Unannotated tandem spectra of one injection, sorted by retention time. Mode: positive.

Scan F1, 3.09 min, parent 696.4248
{"mzs": [87.049, 89.058, 133.086, 177.112, 195.128, 263.073, 265.162, 359.190, 398.251, 416.165, 442.266, 456.171, 512.875, 557.772, 575.001, 601.564, 679.408, 680.417],
 "intensities": [80, 134, 609, 165, 97, 62, 80, 85, 60, 60, 92, 110, 74, 84, 105, 80, 999, 287]}

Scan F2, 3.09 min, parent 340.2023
{"mzs": [80.052, 89.059, 102.067, 124.077, 133.085, 134.089, 155.098, 159.113, 177.114, 177.136, 193.942, 199.123, 221.141, 263.067, 264.087, 311.194, 320.184, 337.754],
 "intensities": [143, 618, 158, 168, 999, 112, 190, 134, 213, 125, 145, 161, 134, 112, 123, 215, 114, 173]}

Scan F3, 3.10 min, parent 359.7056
{"mzs": [89.059, 133.082, 143.171, 177.114, 198.096, 207.054, 218.099, 244.914, 245.069, 263.079, 281.089, 283.185, 313.973, 321.116, 337.173, 339.940, 349.192, 352.912],
 "intensities": [992, 570, 369, 523, 385, 402, 342, 369, 999, 647, 496, 325, 338, 409, 332, 412, 399, 359]}

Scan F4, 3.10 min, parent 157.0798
{"mzs": [139.111, 157.082],
 "intensities": [19, 999]}

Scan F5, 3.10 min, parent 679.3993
{"mzs": [133.086, 166.047, 221.145, 265.146, 277.105, 298.066, 397.245, 401.924, 467.493, 482.961, 498.358, 500.351, 505.326, 534.914, 590.518, 602.938, 663.890, 679.406],
 "intensities": [299, 276, 263, 210, 240, 223, 159, 218, 207, 235, 286, 205, 230, 260, 187, 172, 235, 999]}

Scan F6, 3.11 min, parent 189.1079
{"mzs": [97.102, 101.099, 125.095, 126.095, 130.971, 135.084, 145.152, 170.962, 171.100, 172.122],
 "intensities": [369, 151, 999, 163, 162, 145, 20, 317, 636, 88]}

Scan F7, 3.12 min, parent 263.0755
{"mzs": [86.068, 130.062, 134.019, 143.092, 166.083, 169.100, 207.054, 207.087, 213.920, 226.934, 227.058, 241.094, 245.069, 261.126, 263.079],
 "intensities": [141, 206, 261, 163, 139, 191, 239, 154, 109, 145, 156, 106, 558, 447, 999]}

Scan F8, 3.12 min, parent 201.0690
{"mzs": [103.074, 142.997, 159.967, 182.937, 182.973, 183.136, 184.967, 191.927],
 "intensities": [974, 999, 724, 557, 807, 657, 707, 258]}

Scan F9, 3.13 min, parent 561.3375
{"mzs": [103.077, 104.080, 117.100, 133.084, 147.100, 175.102, 177.113, 191.124, 224.153, 254.879, 257.871, 429.267, 452.956, 470.813, 485.304, 489.899, 523.442, 561.345],
 "intensities": [553, 115, 128, 353, 328, 122, 299, 118, 115, 157, 112, 111, 109, 112, 114, 125, 118, 999]}

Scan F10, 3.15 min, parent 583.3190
{"mzs": [185.951, 261.020, 300.899, 342.232, 348.846, 390.850, 395.836, 407.012, 411.844, 428.852, 432.851, 441.884, 445.664, 448.789, 485.487, 527.796, 562.955, 563.361],
 "intensities": [697, 542, 591, 598, 535, 528, 626, 866, 943, 549, 739, 999, 577, 535, 767, 485, 753, 500]}

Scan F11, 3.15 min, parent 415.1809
{"mzs": [189.040, 207.051, 218.100, 233.065, 234.075, 251.076, 277.099, 278.095, 321.121, 326.143, 381.196, 381.695, 382.206, 384.229, 392.096, 392.188, 392.691, 393.184],
 "intensities": [142, 136, 77, 237, 107, 194, 154, 90, 81, 146, 267, 144, 99, 89, 85, 999, 675, 262]}

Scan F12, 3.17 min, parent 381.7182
{"mzs": [89.059, 133.084, 166.086, 195.092, 207.057, 211.074, 232.126, 244.892, 247.091, 264.848, 306.668, 308.898, 321.908, 323.383, 341.183, 359.190, 359.213, 374.191],
 "intensities": [994, 999, 571, 407, 592, 448, 546, 479, 428, 690, 443, 458, 536, 489, 355, 510, 747, 417]}

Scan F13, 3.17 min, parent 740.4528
{"mzs": [93.068, 133.084, 177.114, 178.110, 367.851, 427.055, 453.949, 467.741, 487.436, 526.840, 563.550, 628.257, 642.284, 662.696, 702.727, 722.715, 724.438, 740.459],
 "intensities": [199, 205, 237, 185, 196, 308, 234, 252, 305, 185, 188, 255, 252, 205, 185, 220, 190, 999]}

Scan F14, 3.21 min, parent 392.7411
{"mzs": [89.059, 124.076, 133.086, 166.090, 177.110, 188.104, 195.119, 199.124, 217.097, 221.135, 239.141, 266.054, 283.177, 308.833, 313.139, 327.200, 353.214, 369.955],
 "intensities": [721, 113, 999, 238, 805, 375, 166, 89, 124, 250, 141, 99, 372, 114, 93, 159, 154, 143]}

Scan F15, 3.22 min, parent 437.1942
{"mzs": [111.043, 199.088, 233.068, 251.079, 277.103, 294.343, 310.909, 343.884, 370.673, 388.253, 390.895, 393.208, 404.224, 414.199, 414.310, 414.711, 418.921, 435.238],
 "intensities": [358, 393, 657, 447, 657, 397, 338, 451, 447, 350, 373, 381, 358, 999, 397, 785, 420, 537]}

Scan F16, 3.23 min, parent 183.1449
{"mzs": [100.075, 120.988, 121.096, 141.963, 142.955, 148.972, 155.070, 156.137, 157.140, 159.968, 160.972, 183.149],
 "intensities": [205, 41, 25, 39, 39, 32, 31, 999, 90, 125, 45, 830]}

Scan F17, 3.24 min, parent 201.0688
{"mzs": [156.136, 164.943, 176.951, 183.145, 201.072],
 "intensities": [95, 37, 94, 155, 999]}

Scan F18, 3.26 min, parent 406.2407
{"mzs": [89.059, 107.070, 117.091, 124.080, 133.085, 134.090, 155.097, 164.100, 177.110, 178.112, 195.121, 199.123, 221.139, 239.148, 265.165, 283.176, 327.203, 406.243],
 "intensities": [751, 43, 39, 65, 999, 40, 60, 48, 539, 50, 36, 77, 164, 51, 41, 147, 81, 38]}

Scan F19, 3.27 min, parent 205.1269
{"mzs": [144.090, 151.117, 169.016, 170.971, 178.118, 183.012, 186.970, 187.935, 188.973, 190.111, 205.129],
 "intensities": [84, 61, 85, 78, 164, 64, 73, 47, 65, 51, 999]}

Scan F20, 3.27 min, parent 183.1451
{"mzs": [77.003, 84.056, 84.959, 88.931, 100.077, 101.078, 113.961, 131.978, 141.956, 141.975, 143.087, 143.994, 156.137, 159.967, 161.976, 177.976, 178.980, 183.149],
 "intensities": [98, 71, 98, 88, 136, 92, 95, 71, 85, 100, 109, 160, 999, 441, 155, 127, 195, 699]}

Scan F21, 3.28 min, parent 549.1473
{"mzs": [183.052, 233.113, 254.891, 285.163, 288.142, 323.079, 331.982, 337.096, 416.196, 447.363, 454.069, 454.245, 466.212, 500.193, 526.231, 526.989, 546.237, 547.527],
 "intensities": [486, 752, 506, 869, 746, 493, 807, 458, 527, 513, 506, 999, 458, 568, 554, 773, 588, 533]}

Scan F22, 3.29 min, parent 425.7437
{"mzs": [87.045, 89.059, 107.070, 117.093, 124.080, 131.068, 133.086, 134.089, 155.099, 164.105, 175.092, 177.111, 199.122, 221.138, 239.144, 265.163, 283.175, 327.199],
 "intensities": [39, 583, 72, 37, 65, 87, 999, 64, 103, 44, 68, 573, 114, 191, 48, 96, 87, 38]}

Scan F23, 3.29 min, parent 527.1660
{"mzs": [133.087, 181.048, 184.069, 193.089, 233.081, 275.087, 321.115, 325.093, 343.101, 424.487, 432.292, 439.152, 458.438, 461.242, 480.834, 490.827, 496.217, 504.286],
 "intensities": [221, 999, 252, 223, 209, 199, 329, 250, 490, 269, 226, 257, 288, 262, 226, 202, 204, 195]}

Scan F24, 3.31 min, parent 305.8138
{"mzs": [152.058, 175.072, 187.152, 196.082, 211.058, 218.094, 229.072, 233.066, 237.032, 240.120, 251.075, 262.093, 262.125, 277.092, 300.908, 303.110, 304.107, 305.817],
 "intensities": [201, 175, 133, 191, 176, 336, 150, 582, 160, 222, 277, 175, 204, 319, 171, 201, 132, 999]}

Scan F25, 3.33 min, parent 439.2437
{"mzs": [89.059, 90.060, 109.099, 117.090, 133.085, 144.077, 166.089, 177.113, 221.134, 243.113, 254.154, 265.149, 283.174, 343.841, 349.903, 371.226, 434.369, 436.877],
 "intensities": [522, 180, 167, 158, 999, 333, 145, 566, 233, 213, 172, 175, 189, 149, 174, 161, 147, 153]}

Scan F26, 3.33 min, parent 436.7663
{"mzs": [133.085, 151.037, 173.081, 178.118, 188.102, 211.063, 221.131, 231.879, 243.147, 272.125, 283.179, 303.160, 345.171, 366.444, 379.209, 428.261, 428.513, 429.260],
 "intensities": [999, 312, 277, 256, 249, 237, 251, 239, 244, 263, 388, 336, 308, 355, 381, 320, 227, 251]}

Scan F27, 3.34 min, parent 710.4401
{"mzs": [103.073, 147.107, 175.097, 193.072, 285.089, 360.859, 365.149, 410.504, 518.346, 526.301, 536.099, 564.796, 566.826, 653.102, 671.357, 692.763, 693.409, 710.443],
 "intensities": [470, 383, 266, 295, 379, 324, 251, 284, 277, 281, 408, 310, 387, 343, 288, 350, 390, 999]}

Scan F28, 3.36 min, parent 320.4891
{"mzs": [89.066, 139.050, 145.021, 174.074, 196.084, 218.097, 230.939, 233.067, 234.078, 240.117, 249.109, 251.074, 262.132, 271.130, 277.095, 284.138, 291.889, 303.105],
 "intensities": [236, 435, 205, 429, 252, 708, 197, 550, 507, 400, 199, 326, 238, 217, 999, 207, 201, 267]}

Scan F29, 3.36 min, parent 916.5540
{"mzs": [87.053, 89.059, 133.084, 177.108, 218.015, 392.338, 397.236, 453.957, 486.098, 571.699, 623.803, 641.475, 656.759, 677.955, 677.988, 789.989, 828.623, 899.555],
 "intensities": [197, 181, 999, 300, 224, 158, 164, 370, 169, 160, 169, 168, 175, 275, 277, 234, 187, 232]}

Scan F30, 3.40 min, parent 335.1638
{"mzs": [89.058, 152.071, 161.065, 174.070, 175.086, 189.042, 196.082, 205.092, 207.047, 218.100, 219.103, 233.072, 251.079, 277.097, 288.961, 323.119, 333.063, 335.168],
 "intensities": [43, 58, 78, 126, 60, 71, 71, 43, 42, 111, 46, 127, 70, 98, 48, 41, 642, 999]}

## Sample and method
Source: Homo sapiens
Acquired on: maXis
Study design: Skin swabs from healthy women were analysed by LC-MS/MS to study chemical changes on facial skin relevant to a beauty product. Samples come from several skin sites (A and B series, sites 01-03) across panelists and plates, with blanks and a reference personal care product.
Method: C18 reverse phase, ESI positive, maXis
Clinical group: healthy
Material: facial skin swab
Extract: ethanol-water 1:1
Project: Shiseido skin samples
Accession: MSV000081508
